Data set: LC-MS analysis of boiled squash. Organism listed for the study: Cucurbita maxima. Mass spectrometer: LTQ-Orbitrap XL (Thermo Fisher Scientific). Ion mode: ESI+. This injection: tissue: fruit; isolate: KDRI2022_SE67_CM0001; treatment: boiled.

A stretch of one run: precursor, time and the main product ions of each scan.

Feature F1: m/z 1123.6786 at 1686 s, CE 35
m/z: 863.409,994.508,1037.578,1065.562,1066.534,1095.590,1105.615
height: 2,7,4,100,3,4,24

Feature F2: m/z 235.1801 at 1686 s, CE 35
m/z: 86.005,87.048
height: 100,5

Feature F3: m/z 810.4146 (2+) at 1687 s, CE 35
m/z: 666.046,679.798,680.472,722.675,727.656,736.368,737.173,787.813,788.598,793.157,994.362,1065.457,1066.496,1164.443,1165.428,1166.479,1221.466,1222.512
height: 20,50,49,17,9,100,73,17,14,12,7,13,7,29,21,6,16,10

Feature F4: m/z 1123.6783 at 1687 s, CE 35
m/z: 863.422,994.519,1037.597,1065.557,1066.619,1095.603,1105.597
height: 3,8,5,100,2,4,23

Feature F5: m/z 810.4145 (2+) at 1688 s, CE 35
m/z: 665.812,666.415,680.009,680.933,722.370,723.016,727.620,736.361,737.050,787.732,788.571,793.145,994.354,1065.468,1164.454,1165.560,1221.476,1222.577
height: 11,9,82,11,11,17,8,100,78,14,15,7,9,12,30,17,15,10

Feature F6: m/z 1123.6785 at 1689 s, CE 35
m/z: 863.548,994.550,1037.581,1065.572,1066.585,1095.517,1105.585
height: 2,7,4,100,3,3,24

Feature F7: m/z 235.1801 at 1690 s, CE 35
m/z: 85.970,87.034
height: 100,5

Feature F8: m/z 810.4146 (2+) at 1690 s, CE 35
m/z: 666.053,679.791,680.500,722.341,723.133,727.744,736.582,737.508,788.098,793.181,994.377,1065.469,1066.489,1164.468,1165.494,1166.551,1221.495,1222.490
height: 15,31,28,8,7,4,100,11,18,6,5,9,4,21,11,4,10,6

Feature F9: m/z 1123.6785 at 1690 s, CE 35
m/z: 863.470,994.508,1037.584,1065.532,1095.565,1105.623
height: 3,7,4,100,4,25

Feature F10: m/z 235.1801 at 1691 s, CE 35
m/z: 86.033,87.086
height: 100,5

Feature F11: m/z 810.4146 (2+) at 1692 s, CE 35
m/z: 666.057,679.770,680.559,722.602,723.456,727.531,736.571,737.520,788.080,793.148,994.423,1065.410,1066.430,1164.469,1165.466,1166.499,1221.448,1222.547
height: 15,30,29,14,4,4,100,10,17,7,5,7,5,17,13,3,9,5

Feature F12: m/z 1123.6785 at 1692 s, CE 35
m/z: 994.527,1037.600,1065.527,1066.596,1095.598,1105.563
height: 7,4,100,2,3,24

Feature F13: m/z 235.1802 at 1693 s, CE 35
m/z: 86.034,87.141
height: 100,5

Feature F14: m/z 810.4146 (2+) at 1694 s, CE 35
m/z: 665.853,666.643,679.756,680.360,680.969,722.397,723.108,736.275,737.009,787.780,788.549,793.183,1065.394,1066.361,1164.448,1165.428,1221.549,1222.559
height: 14,11,58,32,13,12,12,100,97,13,18,9,14,8,36,17,15,9

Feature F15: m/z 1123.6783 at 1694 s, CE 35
m/z: 863.391,994.538,1037.581,1065.532,1066.635,1095.568,1105.589
height: 3,8,4,100,3,3,23

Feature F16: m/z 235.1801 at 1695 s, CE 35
m/z: 86.019,87.075
height: 100,6

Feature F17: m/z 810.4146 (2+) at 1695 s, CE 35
m/z: 666.109,679.825,680.604,722.417,723.070,728.068,736.528,737.423,788.026,789.033,793.153,994.358,1065.378,1066.423,1164.468,1165.466,1221.449,1222.587
height: 13,36,23,8,6,4,100,14,17,3,6,6,9,5,21,11,9,5

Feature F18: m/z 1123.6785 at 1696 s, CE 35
m/z: 863.575,994.476,1037.714,1065.558,1066.595,1095.594,1105.528
height: 2,7,4,100,3,4,24

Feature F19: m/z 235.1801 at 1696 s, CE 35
m/z: 85.997,87.014
height: 100,5

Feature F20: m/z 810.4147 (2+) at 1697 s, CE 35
m/z: 665.815,666.601,680.025,680.972,722.455,723.114,728.089,736.279,736.990,787.916,788.662,793.111,1065.391,1066.408,1164.473,1165.453,1221.438,1222.504
height: 15,14,90,13,15,10,9,100,93,22,9,13,14,7,37,17,13,11

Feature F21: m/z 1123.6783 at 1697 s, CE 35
m/z: 863.482,994.479,1037.532,1065.574,1095.699,1105.602
height: 3,8,4,100,3,23

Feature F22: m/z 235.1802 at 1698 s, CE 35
m/z: 86.001,87.108
height: 100,5

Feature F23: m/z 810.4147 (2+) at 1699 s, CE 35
m/z: 665.800,666.571,679.977,680.899,722.404,723.015,728.148,736.596,737.505,787.858,788.591,793.128,994.332,1065.459,1164.474,1165.508,1221.419,1222.578
height: 7,10,48,10,8,7,4,100,12,11,8,6,5,8,20,11,8,5

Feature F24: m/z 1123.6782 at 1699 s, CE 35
m/z: 863.492,994.529,1037.622,1065.544,1095.536,1105.550
height: 2,8,5,100,4,24

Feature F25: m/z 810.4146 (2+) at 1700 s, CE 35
m/z: 666.052,680.034,680.890,722.353,722.984,727.649,736.534,737.501,787.787,788.563,793.540,994.361,1065.341,1066.454,1164.455,1165.458,1221.422,1222.590
height: 13,49,6,5,7,3,100,11,8,10,7,4,8,3,17,12,7,6

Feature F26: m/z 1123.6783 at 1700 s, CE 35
m/z: 863.429,994.543,1037.582,1065.584,1095.563,1105.608
height: 2,8,4,100,4,24

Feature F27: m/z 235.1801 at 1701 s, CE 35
m/z: 86.004,87.101
height: 100,5

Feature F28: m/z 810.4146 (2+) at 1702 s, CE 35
m/z: 665.837,666.539,679.762,680.490,722.680,727.695,736.331,737.042,787.847,788.569,793.089,994.391,1065.398,1066.453,1164.407,1165.450,1221.558,1222.593
height: 11,10,49,41,18,8,100,68,17,12,9,7,13,7,30,18,12,8

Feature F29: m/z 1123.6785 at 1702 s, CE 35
m/z: 863.444,994.551,1037.612,1065.564,1095.546,1105.549
height: 3,8,4,100,4,24

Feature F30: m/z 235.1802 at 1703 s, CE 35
m/z: 86.030,87.096
height: 100,5
